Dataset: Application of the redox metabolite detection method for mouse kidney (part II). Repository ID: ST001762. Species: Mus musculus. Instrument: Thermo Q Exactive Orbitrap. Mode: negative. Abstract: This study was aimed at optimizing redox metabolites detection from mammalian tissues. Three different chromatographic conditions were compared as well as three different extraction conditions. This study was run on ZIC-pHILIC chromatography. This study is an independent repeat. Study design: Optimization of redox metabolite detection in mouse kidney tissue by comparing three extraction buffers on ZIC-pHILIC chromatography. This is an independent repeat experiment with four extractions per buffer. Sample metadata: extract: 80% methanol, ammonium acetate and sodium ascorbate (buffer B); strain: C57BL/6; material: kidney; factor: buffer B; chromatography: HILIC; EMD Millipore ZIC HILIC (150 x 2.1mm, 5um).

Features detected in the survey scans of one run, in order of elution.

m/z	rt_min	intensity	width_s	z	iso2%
171.066	10.53	9.8e4	24	-	-
201.052	10.53	9.7e4	13	-	-
307.007	10.53	9.2e4	13	-	-
421.006	10.53	9.1e4	15	-	-
396.904	10.53	8.9e4	6	-	-
363.002	10.53	7.4e4	11	-	-
476.985	10.53	7.3e4	11	-	-
498.967	10.53	7.1e4	13	-	-
259.971	10.55	4.9e5	15	-	-
219.978	10.57	5.8e5	13	-	-
335.966	10.57	3.9e5	12	-	-
96.966	10.57	3.2e5	11	-	-
163.025	10.57	3.1e5	24	-	-
274.981	10.57	2.6e5	15	-	-
133.008	10.57	2.3e5	11	-	-
268.983	10.57	1.8e5	19	-	-
130.015	10.57	1.6e5	17	-	-
574.963	10.57	1.5e5	11	-	-
180.952	10.57	1.2e5	15	-	-
694.925	10.57	1.2e5	13	-	-
358.985	10.57	9.7e4	11	-	-
378.037	10.57	9.3e4	12	-	-
169.087	10.57	8.9e4	13	-	-
318.096	10.57	8.7e4	6	-	-
463.064	10.57	8.0e4	6	-	-
395.028	10.57	8.0e4	12	-	-
401.145	10.57	7.1e4	14	-	-
318.016	10.57	7.1e4	10	-	-
357.948	10.59	3.9e5	17	-	-
672.941	10.59	2.2e5	11	1	-
271.105	10.60	6.6e5	13	1	-
414.847	10.60	4.1e5	11	-	-
98.974	10.60	3.8e5	13	-	-
196.951	10.60	3.5e5	15	-	-
158.925	10.60	3.2e5	15	-	-
420.022	10.60	3.1e5	10	1	-
152.927	10.60	3.0e5	17	-	-
118.952	10.60	2.9e5	22	-	-
531.919	10.60	2.2e5	11	-	-
335.043	10.60	2.1e5	12	1	-
136.962	10.60	2.0e5	9	-	-
369.082	10.60	2.0e5	12	1	-
140.018	10.60	1.9e5	9	-	-
198.017	10.60	1.8e5	13	-	-
282.967	10.60	1.7e5	13	-	-
178.940	10.60	1.5e5	13	-	-
294.928	10.60	1.3e5	9	-	-
813.962	10.60	1.3e5	9	-	-
303.095	10.60	1.1e5	11	-	-
272.947	10.60	1.0e5	11	-	-
454.977	10.60	9.8e4	11	-	-
307.994	10.60	8.9e4	9	-	-
136.950	10.60	8.4e4	11	-	-
555.866	10.60	8.2e4	15	-	-
232.903	10.60	7.9e4	9	-	-
298.998	10.60	7.7e4	17	-	-
232.894	10.60	7.6e4	13	-	-
610.802	10.60	7.4e4	9	-	-
409.146	10.60	7.0e4	6	-	-
512.823	10.64	5.0e5	10	-	-
196.895	10.64	4.3e5	22	-	-
390.901	10.64	3.7e5	9	-	-
168.007	10.64	3.2e5	13	-	-
319.012	10.64	3.1e5	14	-	-
275.022	10.64	2.8e5	10	-	-
455.925	10.64	2.7e5	15	-	-
198.918	10.64	2.3e5	26	-	-
230.991	10.64	2.2e5	17	-	-
210.017	10.64	1.9e5	13	-	-
433.943	10.64	1.9e5	12	-	-
269.091	10.64	1.7e5	13	-	-
431.098	10.64	1.3e5	13	-	-
311.169	10.64	1.2e5	19	-	-
457.889	10.64	1.0e5	13	-	-
274.025	10.64	8.3e4	9	-	-
651.880	10.64	8.1e4	15	-	-
510.860	10.64	7.8e4	11	-	-
377.922	10.64	7.6e4	14	-	-
423.161	10.64	7.5e4	7	-	-
336.062	10.66	2.9e5	12	-	-
333.121	10.67	4.3e5	14	1	-
168.991	10.67	4.0e5	15	-	-
236.903	10.67	2.9e5	15	-	-
238.977	10.67	1.9e5	13	-	-
359.015	10.67	1.7e5	11	-	-
266.968	10.67	1.6e5	13	-	-
96.967	10.67	1.3e5	9	-	-
199.001	10.67	1.3e5	17	-	-
244.094	10.67	9.4e4	12	-	-
553.903	10.67	9.0e4	14	-	-
534.804	10.67	8.5e4	11	-	-
673.864	10.67	7.9e4	15	-	-
323.147	10.67	7.2e4	9	-	-
349.022	10.71	4.8e5	12	1	-
261.038	10.71	4.4e5	12	-	-
404.061	10.71	3.5e5	10	1	-
442.554	10.71	2.1e5	12	-	-
146.994	10.71	1.8e5	13	-	-
348.026	10.71	1.5e5	11	-	-
532.841	10.71	1.1e5	12	-	-
727.115	10.71	1.1e5	11	-	-
437.034	10.71	1.1e5	12	-	-
145.051	10.71	1.0e5	196	-	-
311.981	10.71	9.7e4	10	-	-
314.064	10.71	8.8e4	11	-	-
380.945	10.71	7.6e4	16	-	-
458.854	10.71	7.3e4	6	-	-
476.959	10.71	7.2e4	11	-	-
409.044	10.73	4.4e5	10	1	-
312.978	10.73	4.0e5	10	-	-
408.047	10.73	1.5e5	7	-	-
434.865	10.73	1.3e5	13	-	-
115.076	10.75	5.4e5	141	-	-
274.141	10.75	4.6e5	12	1	-
475.031	10.75	2.7e5	9	1	-
304.992	10.75	1.7e5	11	-	-
437.114	10.75	1.4e5	11	-	-
331.163	10.75	1.3e5	12	-	-
396.992	10.75	1.1e5	15	-	-
407.028	10.75	1.1e5	22	-	-
381.215	10.75	1.1e5	10	1	-
520.098	10.75	9.9e4	12	-	-
885.117	10.75	9.2e4	11	-	-
72.993	10.75	7.4e4	41	-	-
410.955	10.75	7.3e4	9	-	-
467.045	10.77	2.4e5	10	1	-
442.053	10.78	5.9e5	13	1	-
365.054	10.78	5.6e5	16	-	-
503.162	10.78	4.9e5	15	1	-
221.060	10.78	3.9e5	13	-	-
328.937	10.78	2.9e5	17	-	-
151.040	10.78	2.8e5	251	-	-
377.013	10.78	2.4e5	9	-	-
96.977	10.78	2.1e5	117	-	-
346.948	10.78	2.1e5	18	-	-
386.098	10.78	1.9e5	10	-	-
601.140	10.78	1.9e5	12	1	-
321.064	10.78	1.7e5	10	-	-
533.096	10.78	1.6e5	11	1	-
364.066	10.78	1.5e5	16	-	-
425.040	10.78	1.4e5	6	-	-
314.880	10.78	1.3e5	10	-	-
306.084	10.78	1.1e5	11	-	-
294.366	10.78	9.7e4	6	-	-
319.037	10.78	9.4e4	9	-	-
385.026	10.78	8.7e4	10	-	-
374.037	10.78	7.6e4	15	-	-
291.037	10.78	7.4e4	19	-	-
378.982	10.78	7.3e4	11	-	-
304.983	10.78	7.3e4	11	-	-
317.183	10.80	2.3e5	14	-	-
337.126	10.80	1.3e5	18	-	-
418.974	10.80	1.1e5	16	-	-
457.102	10.80	8.4e4	9	-	-
387.011	10.82	6.4e5	12	1	-
535.037	10.82	5.7e5	13	1	-
285.019	10.82	5.2e5	15	1	-
425.027	10.82	3.8e5	12	-	-
245.126	10.82	2.5e5	10	-	-
320.075	10.82	2.4e5	17	1	-
80.965	10.82	2.3e5	306	-	-
497.055	10.82	2.1e5	12	-	-
392.016	10.82	1.9e5	14	-	-
161.009	10.82	1.9e5	17	-	-
247.130	10.82	1.6e5	12	-	-
326.974	10.82	1.6e5	12	-	-
390.955	10.82	1.6e5	18	-	-
336.888	10.82	1.4e5	14	-	-
279.085	10.82	1.4e5	7	-	-
252.924	10.82	1.4e5	21	-	-
284.023	10.82	1.2e5	13	-	-
217.035	10.82	1.1e5	11	-	-
378.098	10.82	1.0e5	11	-	-
162.049	10.82	1.0e5	17	-	-
314.980	10.82	9.9e4	19	-	-
143.035	10.82	9.3e4	17	-	-
657.157	10.82	9.0e4	13	-	-
261.109	10.82	8.6e4	9	-	-
346.126	10.82	8.0e4	6	-	-
306.940	10.82	7.6e4	24	-	-
310.102	10.82	7.6e4	6	-	-
661.076	10.82	7.0e4	14	-	-
559.180	10.84	2.9e5	13	1	-
351.038	10.84	1.2e5	10	-	-
353.053	10.84	1.1e5	11	-	-
318.096	10.84	8.3e4	4	-	-
315.096	10.84	7.8e4	15	-	-
135.024	10.85	5.2e5	11	-	-
135.035	10.85	4.1e5	9	-	-
179.064	10.85	3.8e5	17	-	-
303.131	10.85	3.6e5	14	-	-
179.048	10.85	3.6e5	11	-	-
179.063	10.85	3.2e5	15	-	-
361.008	10.85	2.4e5	14	-	-
263.038	10.85	2.3e5	18	-	-
141.019	10.85	1.7e5	19	-	-
212.033	10.85	1.4e5	15	-	-
394.016	10.85	1.2e5	13	-	-
177.041	10.85	1.1e5	13	-	-
456.993	10.85	9.7e4	13	-	-
366.057	10.85	9.3e4	17	-	-
320.997	10.85	8.5e4	16	-	-
401.108	10.85	8.5e4	15	-	-
543.029	10.85	8.4e4	6	-	-
415.161	10.85	7.4e4	9	-	-
239.023	10.85	7.3e4	9	-	-
473.041	10.85	7.0e4	13	-	-
195.992	10.89	5.1e5	17	-	-
415.037	10.89	4.8e5	14	1	-
235.014	10.89	2.8e5	17	-	-
125.024	10.89	2.7e5	19	-	-
409.100	10.89	1.7e5	13	-	-
182.997	10.89	1.7e5	22	-	-
219.049	10.89	1.5e5	17	-	-
159.030	10.89	1.3e5	19	-	-
505.041	10.89	1.3e5	14	-	-
306.113	10.89	1.2e5	15	-	-
323.079	10.89	1.1e5	14	-	-
507.076	10.89	1.1e5	8	-	-
144.111	10.89	1.1e5	132	-	-
205.053	10.89	1.1e5	13	-	-
264.474	10.89	1.1e5	11	-	-
234.914	10.89	9.7e4	10	-	-
381.102	10.89	8.8e4	6	-	-
267.015	10.89	8.2e4	9	-	-
625.936	10.89	8.1e4	9	-	-
429.035	10.89	7.5e4	13	-	-
560.142	10.93	5.5e5	14	1	7
224.033	10.93	4.4e5	13	-	-
298.060	10.93	3.5e5	13	-	-
228.997	10.93	3.4e5	9	-	-
319.044	10.93	3.3e5	13	-	-
289.141	10.93	2.8e5	13	1	-
193.055	10.93	2.0e5	15	-	-
398.132	10.93	1.9e5	8	-	-
404.015	10.93	1.8e5	14	-	-
362.996	10.93	1.5e5	19	-	-
143.071	10.93	1.3e5	258	-	-
182.013	10.93	1.3e5	13	-	-
391.032	10.93	1.2e5	9	-	-
282.033	10.93	1.2e5	15	-	-
245.028	10.93	1.2e5	12	-	-
157.012	10.93	1.1e5	17	-	-
225.062	10.93	1.1e5	12	-	-
287.173	10.93	9.2e4	14	-	-
138.020	10.93	8.9e4	337	-	-
348.956	10.93	8.7e4	13	-	-
473.170	10.93	7.6e4	6	-	-
662.991	10.93	7.6e4	13	-	-
279.567	10.95	2.5e5	11	-	-
372.052	10.95	1.2e5	7	-	-
366.108	10.96	6.7e5	12	-	-
527.957	10.96	5.0e5	15	1	16
392.028	10.96	4.7e5	10	-	-
135.025	10.96	4.2e5	15	-	-
283.030	10.96	3.7e5	15	-	-
587.031	10.96	3.0e5	12	1	-
313.081	10.96	2.2e5	14	-	-
282.522	10.96	2.2e5	12	2	-
253.086	10.96	1.8e5	13	-	-
388.966	10.96	1.6e5	9	-	-
205.160	10.96	1.2e5	371	-	-
135.038	10.96	1.2e5	11	-	-
685.011	10.96	9.4e4	14	1	-
135.021	10.96	9.2e4	9	-	-
193.072	10.96	8.4e4	52	-	-
239.004	10.96	8.3e4	19	-	-
185.155	10.96	8.1e4	58	-	-
123.902	10.96	7.6e4	58	-	-
309.992	10.96	7.0e4	17	-	-
263.475	10.98	5.0e5	16	2	-
318.150	10.98	9.0e4	11	1	-
317.099	10.98	7.1e4	10	-	-
272.000	11.00	2.7e5	15	1	100
652.049	11.00	1.6e5	11	1	-
325.520	11.00	1.5e5	12	-	-
207.114	11.00	1.2e5	11	-	-
246.992	11.00	1.2e5	15	-	-
273.146	11.00	9.9e4	13	-	-
439.019	11.00	9.4e4	11	-	-
241.031	11.00	9.3e4	12	-	-
196.895	11.00	7.5e4	9	-	-
310.988	11.02	2.8e5	23	-	-
415.124	11.02	9.3e4	13	-	-
317.147	11.03	6.9e5	15	-	-
135.036	11.03	2.9e5	17	-	-
189.052	11.03	2.2e5	13	-	-
504.084	11.03	1.0e5	16	-	-
572.108	11.03	7.8e4	10	-	-
240.547	11.07	4.5e5	15	2	-
251.104	11.07	1.7e5	13	1	-
274.105	11.07	1.5e5	22	1	-
171.103	11.07	1.2e5	214	-	-
262.963	11.07	1.1e5	17	-	-
116.983	11.07	7.0e4	26	-	-
306.047	11.09	8.6e4	10	-	-
460.028	11.11	3.7e5	13	-	-
378.081	11.11	3.6e5	14	1	-
481.168	11.11	2.4e5	13	-	-
482.010	11.11	1.5e5	12	1	-
175.036	11.11	1.3e5	17	-	-
180.067	11.11	1.2e5	15	-	-
181.023	11.11	9.0e4	13	-	-
476.058	11.11	8.3e4	13	1	-
177.546	11.14	5.7e5	17	2	-
384.033	11.14	4.5e5	14	1	-
332.110	11.14	2.5e5	17	-	-
536.069	11.14	2.5e5	13	1	-
403.148	11.14	1.5e5	12	1	-
282.084	11.14	1.3e5	12	-	-
459.199	11.14	1.3e5	11	1	-
725.113	11.14	1.2e5	11	-	-
719.161	11.14	1.2e5	11	-	-
440.028	11.14	9.1e4	11	-	-
662.104	11.16	9.3e4	9	1	-
214.049	11.18	4.9e5	9	-	-
306.077	11.18	4.7e5	23	1	-
289.115	11.18	3.7e5	11	1	16
175.025	11.18	3.4e5	9	-	-
145.062	11.18	2.6e5	9	-	-
323.029	11.18	2.4e5	6	-	-
308.099	11.18	1.9e5	4	-	-
606.075	11.18	1.6e5	7	-	-
307.151	11.18	1.6e5	27	-	-
351.038	11.18	1.4e5	5	-	-
186.005	11.18	1.4e5	6	-	-
126.003	11.18	1.3e5	6	-	-
244.059	11.18	1.0e5	5	-	-
163.025	11.18	9.5e4	52	-	-
152.927	11.18	9.3e4	45	-	-
256.095	11.18	9.1e4	5	-	-
376.102	11.18	9.1e4	6	-	-
114.020	11.18	9.0e4	15	-	-
307.115	11.18	8.3e4	5	-	-
302.065	11.18	8.0e4	5	-	-
294.083	11.18	8.0e4	6	-	-
354.073	11.18	7.8e4	3	-	-
340.126	11.18	7.5e4	4	-	-
540.054	11.18	7.4e4	5	-	-
279.233	11.21	4.8e5	5	-	-
281.249	11.21	3.8e5	4	1	-
310.008	11.21	2.7e5	11	2	-
620.023	11.21	2.2e5	12	1	-
465.151	11.21	1.9e5	12	1	-
357.000	11.21	1.2e5	10	-	-
840.051	11.21	1.0e5	13	-	-
764.056	11.21	8.7e4	15	-	-
82.455	11.21	7.5e4	13	-	-
523.058	11.25	3.9e5	13	-	-
226.942	11.25	1.1e5	11	-	-
135.036	11.25	9.0e4	6	-	-
269.091	11.27	1.1e5	15	-	-
337.045	11.27	8.5e4	13	-	-
241.012	11.29	1.9e5	14	-	-
239.997	11.29	1.6e5	13	-	-
425.111	11.29	9.5e4	11	-	-
463.027	11.29	9.0e4	4	-	-
294.029	11.29	8.1e4	18	-	-
469.045	11.31	7.8e4	13	-	-
118.999	11.32	6.3e5	15	-	-
91.022	11.32	5.6e5	22	-	-
203.104	11.32	5.1e5	13	1	-
447.063	11.32	5.1e5	15	1	14
149.009	11.32	3.8e5	15	-	-
304.061	11.32	3.0e5	13	-	-
528.180	11.32	2.9e5	12	1	7
137.041	11.32	2.9e5	15	-	-
212.037	11.32	2.4e5	13	-	-
299.065	11.32	1.9e5	12	-	-
429.088	11.32	1.7e5	12	1	-
168.521	11.32	1.7e5	13	-	-
349.055	11.32	1.5e5	18	-	-
272.089	11.32	1.4e5	13	-	-
319.098	11.32	1.2e5	8	-	-
350.103	11.32	9.8e4	10	-	-
373.066	11.32	9.2e4	13	-	-
185.989	11.32	8.3e4	22	-	-
545.040	11.32	8.3e4	17	-	-
240.995	11.32	7.7e4	13	-	-
378.189	11.32	7.7e4	12	-	-
199.969	11.32	7.5e4	15	-	-
524.061	11.32	7.3e4	9	-	-
289.068	11.34	3.8e5	11	1	-
667.150	11.34	3.0e5	10	1	17
271.057	11.34	1.0e5	11	-	-
257.078	11.34	7.2e4	12	-	-
550.162	11.34	7.1e4	13	1	-
242.057	11.36	1.6e5	14	-	-
297.071	11.36	1.2e5	13	-	-
241.070	11.36	1.1e5	13	-	-
120.012	11.36	8.7e4	15	-	-
689.133	11.38	7.2e4	12	-	-
368.060	11.39	6.5e5	12	1	9
165.041	11.39	5.0e5	78	-	-
121.030	11.39	4.9e5	95	1	-
402.011	11.39	1.6e5	11	-	-
517.155	11.39	1.2e5	8	1	-
279.015	11.39	7.5e4	17	-	-
344.160	11.41	5.0e5	14	1	-
483.127	11.41	4.4e5	13	1	-
